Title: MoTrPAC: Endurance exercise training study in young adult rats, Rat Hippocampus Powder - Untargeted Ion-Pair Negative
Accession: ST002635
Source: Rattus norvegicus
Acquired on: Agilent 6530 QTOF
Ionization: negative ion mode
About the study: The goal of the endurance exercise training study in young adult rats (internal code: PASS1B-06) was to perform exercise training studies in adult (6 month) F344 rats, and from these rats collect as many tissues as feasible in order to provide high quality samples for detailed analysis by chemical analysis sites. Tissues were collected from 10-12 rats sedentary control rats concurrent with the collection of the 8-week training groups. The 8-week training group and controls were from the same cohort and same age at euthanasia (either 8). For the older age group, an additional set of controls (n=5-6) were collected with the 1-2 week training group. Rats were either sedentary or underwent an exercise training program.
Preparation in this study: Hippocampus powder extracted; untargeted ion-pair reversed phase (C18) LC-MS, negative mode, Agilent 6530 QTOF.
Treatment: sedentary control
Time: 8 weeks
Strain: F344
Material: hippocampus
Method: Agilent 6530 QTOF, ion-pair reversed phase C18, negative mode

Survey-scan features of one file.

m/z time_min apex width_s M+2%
566.091 14.62 7.3e3 6 -
481.290 14.62 6.8e3 7 -
643.278 14.64 2.7e4 5 -
313.165 14.64 7.6e3 4 -
619.280 14.65 4.7e5 4 8
704.255 14.65 5.2e4 4 9
701.281 14.65 2.6e4 4 10
396.143 14.65 1.9e4 11 -
980.001 14.65 1.8e4 4 -
789.231 14.65 1.7e4 4 12
361.182 14.65 1.1e4 4 20
301.161 14.65 1.1e4 4 -
953.432 14.65 9.8e3 4 -
874.208 14.65 9.6e3 4 -
931.450 14.65 7.6e3 4 -
959.184 14.65 6.4e3 4 -
575.365 14.67 4.1e4 4 -
421.220 14.67 3.3e4 3 -
555.273 14.72 2.2e4 7 -
808.590 14.72 9.0e3 10 -
544.272 14.72 8.9e3 8 -
393.172 14.72 5.9e3 3 -
619.288 14.74 3.2e5 5 8
704.265 14.74 4.0e4 5 9
531.271 14.74 2.8e4 5 -
701.290 14.74 2.1e4 5 9
789.242 14.74 1.6e4 5 -
874.220 14.75 8.1e3 5 -
1188.560 14.75 7.5e3 5 26
507.271 14.75 7.0e3 4 -
568.266 14.77 1.4e5 5 8
653.244 14.77 2.7e4 6 8
980.013 14.77 1.7e4 5 -
760.202 14.77 7.5e3 5 -
410.206 14.82 1.0e4 5 -
827.436 14.82 9.0e3 4 -
1071.465 14.82 6.1e3 11 -
783.415 14.82 6.0e3 4 -
524.239 14.84 2.6e5 11 6
609.210 14.84 3.6e4 12 -
629.274 14.84 3.5e4 12 10
606.236 14.84 2.4e4 11 -
1049.484 14.84 1.2e4 5 -
850.405 14.84 9.9e3 10 20
831.469 14.84 8.1e3 6 -
808.537 14.84 7.7e3 12 -
875.490 14.84 7.4e3 5 22
1091.530 14.84 7.1e3 5 -
688.234 14.84 6.5e3 11 -
691.208 14.84 6.3e3 12 -
325.160 14.85 1.3e5 9 8
626.300 14.85 3.9e4 12 -
589.345 14.85 3.0e4 10 10
293.157 14.85 1.5e4 6 -
1067.529 14.85 1.4e4 12 23
1025.486 14.85 1.1e4 11 21
653.252 14.85 9.0e3 6 -
787.447 14.85 8.0e3 7 -
743.424 14.85 7.3e3 7 -
826.407 14.85 6.5e3 7 -
500.241 14.87 1.5e5 7 6
605.276 14.87 9.1e4 7 -
602.301 14.87 9.0e4 7 8
585.212 14.87 2.6e4 7 7
582.238 14.87 1.4e4 7 -
1043.532 14.87 1.2e4 5 20
690.246 14.87 1.1e4 11 -
868.453 14.87 9.2e3 7 25
670.183 14.87 8.2e3 11 -
59.010 14.87 8.1e3 11 -
684.298 14.87 7.6e3 7 12
687.273 14.87 7.2e3 11 -
407.157 14.87 6.1e3 9 -
410.131 14.89 1.5e4 10 8
979.943 14.92 2.0e4 12 -
972.298 14.92 1.5e4 6 17
578.294 14.92 5.9e3 8 -
694.181 14.94 1.3e4 12 10
864.124 14.94 7.1e3 8 -
714.242 14.94 7.0e3 12 -
483.237 14.95 1.6e4 5 7
597.260 14.95 8.8e3 7 -
779.152 14.95 8.0e3 12 13
124.975 14.97 1.7e4 12 -
1052.257 14.97 8.1e3 5 24
571.246 14.99 4.5e4 4 -
146.955 14.99 1.4e4 12 -
509.289 15.05 7.4e4 5 5
339.200 15.05 5.3e4 5 6
572.300 15.05 1.6e4 5 -
594.268 15.05 1.1e4 5 -
603.403 15.05 9.2e3 5 -
311.169 15.05 8.1e3 5 -
581.322 15.05 7.0e3 5 -
597.305 15.07 4.2e4 4 8
326.193 15.07 2.2e4 5 3
808.599 15.07 7.2e3 5 -
424.177 15.07 6.7e3 5 10
697.319 15.09 1.9e4 6 -
483.273 15.09 1.4e4 5 5
682.284 15.09 8.1e3 4 -
554.304 15.14 1.2e5 7 6
326.168 15.14 2.2e4 5 -
982.915 15.14 2.0e4 5 -
812.191 15.14 1.4e4 5 14
1052.571 15.14 1.3e4 5 18
636.301 15.14 1.1e4 5 -
639.275 15.14 1.1e4 5 -
897.162 15.14 8.0e3 5 11
557.278 15.15 1.4e5 5 7
642.249 15.15 2.0e4 5 -
727.220 15.15 1.4e4 5 11
522.243 15.15 1.2e4 5 -
982.133 15.15 7.5e3 5 15
1137.544 15.15 7.1e3 5 15
509.249 15.17 3.0e4 5 6
146.955 15.17 2.4e4 5 -
979.941 15.17 1.7e4 5 -
572.257 15.17 7.0e3 5 -
1067.103 15.17 5.8e3 5 -
311.145 15.17 5.7e3 5 -
478.294 15.24 5.2e4 5 -
526.295 15.24 1.0e4 4 -
563.272 15.24 9.8e3 4 -
524.319 15.24 8.9e3 4 -
255.233 15.24 8.0e3 6 -
923.247 15.24 7.0e3 4 -
325.184 15.24 6.2e3 39 -
583.337 15.25 1.6e5 5 7
580.363 15.25 1.3e5 6 7
668.315 15.25 1.9e4 5 8
753.292 15.25 1.4e4 5 -
665.340 15.25 1.2e4 8 -
544.328 15.25 1.1e4 6 -
662.365 15.25 1.1e4 6 -
838.270 15.25 9.8e3 5 -
1104.684 15.25 9.1e3 4 25
461.294 15.25 5.8e3 6 -
528.310 15.27 2.8e4 7 11
452.279 15.29 3.0e4 7 6
1078.669 15.29 1.9e4 6 21
643.309 15.29 8.5e3 12 -
1163.647 15.29 8.2e3 6 22
1004.338 15.29 7.9e3 8 23
537.256 15.29 5.8e3 6 -
633.352 15.29 5.8e3 8 -
437.291 15.30 3.0e4 6 7
59.015 15.30 9.6e3 17 -
947.608 15.30 6.8e3 6 17
1075.694 15.30 5.9e3 6 26
554.347 15.32 3.2e5 7 6
557.322 15.32 3.0e5 8 6
1052.654 15.32 4.7e4 7 19
146.966 15.32 3.3e4 25 -
636.350 15.32 2.8e4 8 11
639.325 15.32 2.4e4 8 8
1137.631 15.32 1.7e4 7 18
1049.678 15.32 1.7e4 6 20
722.534 15.32 1.0e4 5 -
480.308 15.32 8.2e3 9 -
227.202 15.32 8.0e3 6 -
642.299 15.34 2.9e4 10 -
812.254 15.34 1.6e4 10 10
727.276 15.34 1.3e4 10 9
897.232 15.37 1.1e4 10 10
982.209 15.37 7.4e3 10 13
1030.352 15.37 7.0e3 8 26
281.249 15.37 6.5e3 8 -
550.335 15.39 8.2e3 8 -
973.626 15.39 7.6e3 12 -
478.294 15.40 5.7e4 7 -
563.272 15.40 1.0e4 7 -
560.299 15.40 6.4e3 6 18
580.362 15.42 1.1e5 8 -
662.365 15.42 1.0e4 8 23
1104.685 15.42 8.9e3 6 18
583.337 15.44 1.3e5 9 7
668.315 15.44 1.8e4 8 8
665.341 15.44 1.1e4 7 16
838.269 15.45 1.1e4 9 9
753.292 15.45 8.7e3 10 12
409.237 15.47 2.9e4 6 6
848.581 15.47 2.1e4 6 18
822.568 15.47 1.3e4 6 -
923.247 15.47 9.0e3 9 -
491.239 15.47 6.8e3 7 -
494.214 15.47 6.7e3 6 -
1008.224 15.47 6.2e3 10 17
327.233 15.49 1.7e5 6 3
412.211 15.49 4.0e4 6 6
677.455 15.49 1.6e4 5 11
655.473 15.49 1.2e4 5 11
599.321 15.50 1.0e5 6 7
681.323 15.50 6.5e3 5 -
684.298 15.52 1.9e4 6 -
640.346 15.52 1.0e4 7 -
769.275 15.52 8.5e3 5 -
854.253 15.52 5.8e3 6 12
653.455 15.54 1.6e4 5 -
436.283 15.55 2.0e4 7 -
